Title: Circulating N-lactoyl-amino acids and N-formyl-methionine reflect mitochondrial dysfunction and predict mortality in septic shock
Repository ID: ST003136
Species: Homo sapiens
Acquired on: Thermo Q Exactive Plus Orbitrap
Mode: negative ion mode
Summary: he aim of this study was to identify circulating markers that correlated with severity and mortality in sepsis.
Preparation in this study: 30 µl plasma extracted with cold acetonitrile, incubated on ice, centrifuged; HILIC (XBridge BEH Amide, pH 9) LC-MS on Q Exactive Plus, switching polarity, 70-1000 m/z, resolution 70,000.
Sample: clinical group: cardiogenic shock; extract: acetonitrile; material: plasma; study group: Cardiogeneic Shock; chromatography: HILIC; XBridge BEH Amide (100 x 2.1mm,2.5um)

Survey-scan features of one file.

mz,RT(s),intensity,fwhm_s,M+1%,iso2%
190.932,417,3.5e4,11,-,-
120.057,417,3.4e4,305,-,-
544.030,417,2.7e4,13,-,-
479.025,417,2.6e4,30,-,-
125.024,417,2.5e4,207,-,-
737.048,417,2.2e4,9,-,-
521.035,418,7.5e4,38,-,-
118.942,418,6.4e4,81,-,-
563.183,418,6.4e4,6,-,-
293.135,418,5.6e4,9,-,-
341.109,418,4.1e4,9,-,-
488.982,418,2.0e4,21,-,-
141.012,419,7.0e4,24,-,-
162.049,419,4.5e4,83,-,-
590.005,419,2.2e4,73,-,-
146.046,420,1.7e5,63,-,-
82.954,420,9.0e4,111,-,-
200.945,420,7.7e4,71,-,-
455.007,420,5.2e4,73,-,-
84.951,420,3.8e4,66,-,-
358.033,420,3.7e4,39,-,-
315.061,420,2.8e4,27,-,-
537.009,420,2.7e4,42,-,-
233.155,420,2.6e4,220,-,-
417.038,420,2.0e4,49,-,-
195.051,422,2.7e5,95,-,-
152.047,422,5.4e4,73,-,-
163.025,422,4.2e4,157,-,-
253.032,422,2.9e4,12,-,-
530.992,422,2.7e4,60,-,-
168.078,422,2.4e4,23,-,-
147.041,422,2.1e4,17,-,-
307.151,423,3.1e5,10,11,-
313.172,423,7.1e4,11,-,-
187.109,423,3.8e4,6,-,-
260.999,424,2.5e5,28,-,-
120.012,424,2.5e5,15,-,-
300.991,424,8.4e4,26,-,-
155.046,424,6.3e4,99,-,-
151.984,424,5.9e4,15,-,-
240.015,424,4.1e4,12,-,-
74.007,424,3.1e4,12,-,-
575.071,424,2.4e4,14,-,-
180.060,424,2.2e4,48,-,-
425.005,425,2.8e4,27,-,-
262.995,425,2.1e4,44,-,-
210.972,425,2.0e4,21,-,-
434.949,428,4.3e4,62,-,-
382.994,428,4.0e4,26,-,-
149.045,428,3.1e4,103,-,-
276.973,428,2.6e4,42,-,-
145.062,429,3.7e5,86,-,-
182.989,429,7.0e4,123,-,-
131.046,429,5.3e4,89,-,-
328.028,429,3.3e4,40,-,-
392.938,429,2.6e4,65,-,-
464.997,429,2.1e4,17,-,-
723.708,431,5.4e4,6,-,-
722.708,431,4.4e4,10,74,-
242.985,431,3.6e4,280,-,-
450.923,431,2.6e4,61,-,-
240.938,431,2.3e4,61,-,-
270.943,432,8.2e4,73,-,-
202.120,432,4.7e4,13,-,-
310.935,432,3.6e4,70,-,-
176.044,432,2.6e4,72,-,-
97.030,432,2.5e4,213,-,-
91.030,433,2.2e5,9,-,-
126.905,433,7.4e4,175,-,-
141.012,433,4.2e4,29,-,-
273.891,435,4.0e4,69,-,-
286.974,436,1.7e5,74,-,-
142.996,436,1.1e5,78,-,-
368.976,436,7.5e4,70,-,-
352.946,436,7.2e4,71,-,-
410.988,436,7.1e4,71,-,-
384.951,436,4.1e4,70,-,-
127.051,436,3.7e4,87,-,-
282.949,436,3.2e4,71,-,-
427.019,436,2.7e4,70,-,-
107.025,436,2.5e4,248,-,-
91.030,437,2.2e5,9,-,-
204.971,438,2.8e5,77,-,-
107.046,438,1.6e5,90,-,-
146.065,438,2.4e4,55,-,-
286.917,440,4.3e4,62,-,-
466.953,440,2.6e4,66,-,-
167.021,441,7.4e4,122,-,-
158.970,441,2.9e4,154,-,-
183.016,442,5.6e4,120,-,-
188.939,442,4.0e4,71,-,-
217.030,442,2.3e4,87,-,-
154.012,442,2.0e4,95,-,-
328.985,444,1.8e5,71,-,-
118.051,444,7.1e4,95,-,-
164.978,444,5.3e4,111,-,-
368.059,444,2.4e4,25,-,-
193.035,445,4.6e4,110,-,-
450.980,445,3.4e4,69,-,-
247.985,445,3.1e4,70,-,-
492.991,445,3.1e4,65,-,-
425.081,446,2.0e4,39,-,-
144.030,448,2.6e4,188,-,-
104.036,449,5.6e4,99,-,-
274.141,449,3.0e4,22,-,-
204.913,451,5.8e4,65,-,-
665.215,451,4.9e4,10,-,-
368.919,451,3.9e4,69,-,-
91.030,453,2.1e5,24,-,-
139.026,453,3.9e4,114,-,-
182.013,453,3.5e4,86,-,-
319.027,453,2.5e4,91,-,-
201.136,454,1.3e5,12,-,-
215.033,454,5.8e4,105,-,-
216.919,455,2.2e4,46,-,-
141.012,457,3.4e4,43,-,-
182.032,458,3.2e5,226,-,-
262.955,458,1.4e5,264,-,-
345.015,458,9.1e4,74,-,-
116.973,458,5.6e4,62,-,-
167.044,458,2.0e4,58,-,-
162.960,461,3.5e4,76,-,-
98.949,463,8.3e4,118,-,-
100.946,463,3.5e4,61,-,-
234.983,463,2.0e4,33,-,-
263.013,465,1.8e5,77,-,-
387.026,465,4.3e4,71,-,-
360.990,465,3.2e4,60,-,-
118.970,465,2.0e4,49,-,-
181.010,466,7.2e5,280,-,-
246.981,467,4.0e5,137,-,-
116.929,468,6.6e5,51,-,-
344.958,468,7.4e4,69,-,-
196.984,468,6.4e4,241,-,-
295.005,468,4.0e4,104,-,-
91.030,470,2.3e5,13,-,-
446.965,470,3.7e4,21,-,-
276.950,472,2.2e4,21,-,-
220.945,474,1.3e5,135,-,-
364.961,474,6.2e4,44,-,-
213.002,474,4.3e4,217,-,-
143.991,474,2.6e4,52,-,-
426.961,475,3.7e4,69,-,-
278.987,475,3.6e4,74,-,-
380.935,475,3.2e4,34,-,-
96.978,475,2.7e4,234,-,-
302.948,476,7.4e4,69,-,-
172.965,476,2.4e4,47,-,-
288.909,478,2.6e4,31,-,-
360.934,478,2.4e4,36,-,-
236.919,478,2.2e4,238,-,-
278.931,479,2.0e4,31,-,-
187.120,480,9.2e4,13,-,-
269.123,481,2.4e4,8,-,-
195.086,484,1.8e5,14,-,-
277.089,484,1.2e5,15,-,-
337.111,484,9.7e4,14,-,-
213.086,484,6.2e4,31,-,-
305.048,484,5.9e4,29,-,-
271.082,484,5.6e4,15,-,-
359.093,484,5.2e4,11,-,-
375.067,484,5.1e4,12,-,-
419.114,484,4.4e4,13,-,-
174.102,484,3.2e4,12,-,-
178.061,484,3.0e4,23,-,-
441.096,484,2.7e4,6,-,-
235.079,484,2.6e4,8,-,-
231.063,484,2.4e4,10,-,-
201.027,484,2.3e4,108,-,-
255.108,485,4.8e5,12,9,-
293.063,485,7.7e4,15,-,-
369.198,485,4.6e4,10,-,-
353.085,485,2.1e4,11,-,-
156.078,486,3.2e4,14,-,-
91.030,488,2.1e5,14,-,-
197.093,488,3.4e4,108,-,-
131.083,489,9.2e5,21,6,-
341.192,489,9.1e4,11,-,-
145.103,489,4.2e4,14,-,-
199.070,489,2.4e4,9,-,-
365.071,489,2.0e4,19,-,-
268.130,489,2.0e4,24,-,-
325.162,490,1.1e5,17,16,-
333.079,490,7.1e4,11,-,-
189.124,490,5.3e4,14,-,-
181.072,490,4.5e4,96,-,-
241.117,490,4.2e4,12,-,-
361.111,490,4.2e4,15,-,-
423.195,490,3.6e4,10,-,-
203.057,490,3.4e4,26,-,-
199.106,490,3.3e4,10,-,-
221.031,490,3.2e4,112,-,-
241.086,490,2.9e4,21,-,-
115.921,490,2.7e4,23,-,-
343.100,490,2.6e4,11,-,-
281.110,490,2.2e4,7,-,-
143.082,490,2.1e4,15,-,-
319.063,491,7.3e5,17,9,6
146.102,491,6.7e5,14,3,-
185.091,491,2.3e5,19,8,-
